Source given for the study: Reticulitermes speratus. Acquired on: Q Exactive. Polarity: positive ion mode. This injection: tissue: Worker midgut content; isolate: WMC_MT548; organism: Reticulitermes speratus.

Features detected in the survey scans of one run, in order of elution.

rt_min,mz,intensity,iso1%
36.91,354.1153,2.7e4,-
36.95,590.5513,1.5e5,-
36.95,737.6131,1.1e5,-
36.95,647.5491,1.0e5,-
36.95,738.5421,6.2e4,-
36.95,446.2914,5.7e4,-
36.95,850.4665,5.2e4,-
36.95,630.5427,4.3e4,-
36.95,862.5896,3.9e4,-
36.95,364.9864,3.7e4,-
36.95,285.2060,3.4e4,-
36.95,754.5163,3.4e4,-
36.95,401.7636,3.3e4,-
36.99,798.5396,6.4e4,79
36.99,624.5195,5.5e4,-
36.99,589.5358,5.4e4,-
36.99,698.5936,4.0e4,-
36.99,830.4870,4.0e4,-
36.99,550.2174,2.5e4,-
37.02,814.5142,1.2e5,41
37.02,757.5387,9.6e4,-
37.02,742.5368,6.8e4,-
37.02,758.5099,5.3e4,-
37.02,428.3817,3.3e4,-
37.02,786.3089,3.1e4,-
37.02,357.2357,3.0e4,-
37.02,832.2409,2.6e4,-
37.02,457.2716,2.4e4,-
37.06,723.5781,6.9e4,-
37.06,596.5618,6.5e4,-
37.06,739.5500,5.6e4,-
37.06,741.5637,4.2e4,-
37.06,829.5213,3.9e4,-
37.06,378.9782,3.0e4,-
37.06,639.4961,2.7e4,-
37.06,415.1747,2.4e4,-
37.09,655.4703,1.0e5,36
37.09,634.5411,9.8e4,48
37.09,853.3786,9.5e4,66
37.09,724.6452,6.1e4,56
37.09,244.1907,3.4e4,-
37.12,562.5563,7.6e4,-
37.12,574.4841,4.0e4,-
37.12,798.5983,3.6e4,-
37.16,588.5327,1.7e5,-
37.16,774.5388,1.4e5,48
37.16,548.5402,1.1e5,-
37.16,639.4390,7.0e4,-
37.16,309.2035,6.9e4,-
37.16,601.4821,6.0e4,-
37.16,712.5655,4.9e4,-
37.16,814.5719,2.9e4,-
37.20,756.6338,8.5e4,-
37.20,650.5361,8.2e4,-
37.20,794.5921,7.8e4,-
37.20,618.5096,7.4e4,48
37.20,577.4807,6.7e4,-
37.20,758.5426,5.2e4,-
37.20,499.2054,4.9e4,-
37.20,238.0636,3.6e4,-
37.20,838.6315,3.2e4,-
37.24,724.6096,9.4e4,55
37.24,572.5246,8.9e4,-
37.24,773.6540,7.4e4,65
37.24,936.4669,6.9e4,-
37.24,1138.8255,6.8e4,-
37.24,379.2487,6.1e4,-
37.24,817.3996,5.7e4,-
37.24,850.4938,5.5e4,-
37.24,1476.1346,4.9e4,-
37.24,884.5237,4.7e4,-
37.24,740.4652,4.4e4,-
37.24,571.2798,4.3e4,-
37.24,872.5420,4.2e4,-
37.24,738.6190,4.1e4,-
37.24,321.2465,3.9e4,-
37.24,728.6045,3.5e4,-
37.24,718.5674,3.3e4,-
37.24,262.1651,3.2e4,-
37.24,676.2981,3.0e4,-
37.27,403.2035,1.3e5,-
37.27,884.4521,1.2e5,54
37.27,630.5436,1.1e5,47
37.27,1168.7983,9.5e4,-
37.27,573.4438,8.8e4,-
37.27,515.1795,8.2e4,-
37.27,859.5387,7.6e4,-
37.27,862.5392,7.3e4,-
37.27,890.4683,7.1e4,55
37.27,905.5457,6.5e4,-
37.27,866.5190,6.5e4,-
37.27,304.2299,6.4e4,-
37.27,1536.0943,6.4e4,-
37.27,1553.0674,6.3e4,-
37.27,876.5920,6.3e4,-
37.27,943.5012,6.0e4,71
37.27,904.4793,5.2e4,-
37.27,697.2280,5.0e4,-
37.27,1179.7869,4.8e4,-
37.27,882.4927,4.5e4,-
37.27,960.5962,3.6e4,-
37.27,742.6199,3.6e4,-
37.27,783.5546,3.5e4,-
37.27,624.2365,2.9e4,-
37.30,665.5120,1.7e5,25
37.30,840.6567,1.5e5,-
37.30,927.5279,1.2e5,40
37.30,762.6264,9.3e4,48
37.30,761.6527,8.6e4,35
37.30,874.4976,8.5e4,46
37.30,638.5721,8.4e4,-
37.30,605.5285,7.5e4,-
37.30,313.2732,6.6e4,-
37.30,332.2795,5.4e4,-
37.30,840.5884,4.7e4,-
37.30,513.8429,4.3e4,-
37.30,820.4940,4.0e4,-
37.30,867.4791,3.7e4,-
37.30,570.4882,3.4e4,-
37.30,411.2507,2.8e4,-
37.30,475.1303,2.7e4,-
37.30,872.6821,2.4e4,-
37.30,804.5758,2.4e4,-
37.34,626.4909,1.2e5,-
37.34,794.5687,1.1e5,48
37.34,575.5037,1.1e5,-
37.34,754.6203,6.0e4,-
37.34,810.5435,5.3e4,64
37.34,906.4358,5.2e4,-
37.34,558.4886,5.1e4,-
37.34,920.4925,4.3e4,-
37.34,568.5665,3.8e4,-
37.34,888.5059,3.8e4,-
37.34,675.4777,3.3e4,-
37.34,330.9661,2.4e4,-
37.37,649.4808,7.8e4,-
37.37,824.6148,3.6e4,-
37.41,242.0348,4.3e4,-
37.41,249.1546,3.3e4,-
37.41,262.0689,3.3e4,-
37.41,554.4937,3.3e4,-
37.41,836.6145,3.1e4,-
37.41,798.6376,2.7e4,-
37.44,841.6595,7.8e4,-
37.44,861.5868,5.1e4,61
37.44,785.5890,2.4e4,-
37.47,930.7198,1.6e5,92
37.47,563.5035,4.6e4,-
37.47,951.6483,4.5e4,83
37.47,935.6744,4.1e4,-
37.47,359.9935,3.0e4,-
37.51,742.5751,6.3e4,-
37.51,415.1751,2.9e4,-
37.54,676.5514,1.6e5,44
37.54,337.2734,1.3e5,20
37.54,697.4807,7.4e4,45
37.54,734.5682,6.7e4,53
37.54,709.4998,6.1e4,32
37.54,572.5248,5.4e4,40
37.57,339.2891,1.4e5,-
37.57,619.5297,1.3e5,34
37.57,701.4936,8.3e4,31
37.57,725.4735,8.2e4,-
37.57,703.4817,7.3e4,54
37.57,593.4548,4.9e4,52
37.57,650.5719,4.1e4,-
37.57,732.4991,3.6e4,-
37.57,742.4614,3.5e4,-
37.57,680.5643,3.4e4,-
37.57,718.4475,3.2e4,-
37.57,771.4692,3.1e4,-
37.57,792.5670,2.9e4,-
37.57,745.5375,2.8e4,-
37.57,715.4437,2.6e4,-
37.57,751.6285,2.6e4,-
37.57,318.1533,2.5e4,-
37.57,386.2536,2.3e4,-
37.61,662.5719,1.3e5,36
37.61,683.5016,7.1e4,53
37.61,577.4804,3.2e4,-
37.61,512.3308,2.6e4,-
37.61,796.5819,2.3e4,-
37.61,730.6507,2.3e4,-
37.64,288.9221,5.7e4,-
37.64,829.5186,3.5e4,-
37.64,667.5272,3.0e4,-
37.64,336.0080,2.8e4,-
37.64,403.0016,2.7e4,-
37.67,304.1979,2.5e4,-
37.70,580.5666,7.8e4,-
37.70,568.5660,7.0e4,51
37.70,809.5696,3.8e4,-
37.70,628.5670,3.2e4,-
37.70,293.8840,3.0e4,-
37.70,375.0066,2.6e4,-
37.70,745.5938,2.6e4,-
37.73,610.5771,1.5e5,-
37.73,304.8956,8.8e4,-
37.73,648.5334,6.2e4,47
37.73,715.6141,5.5e4,46
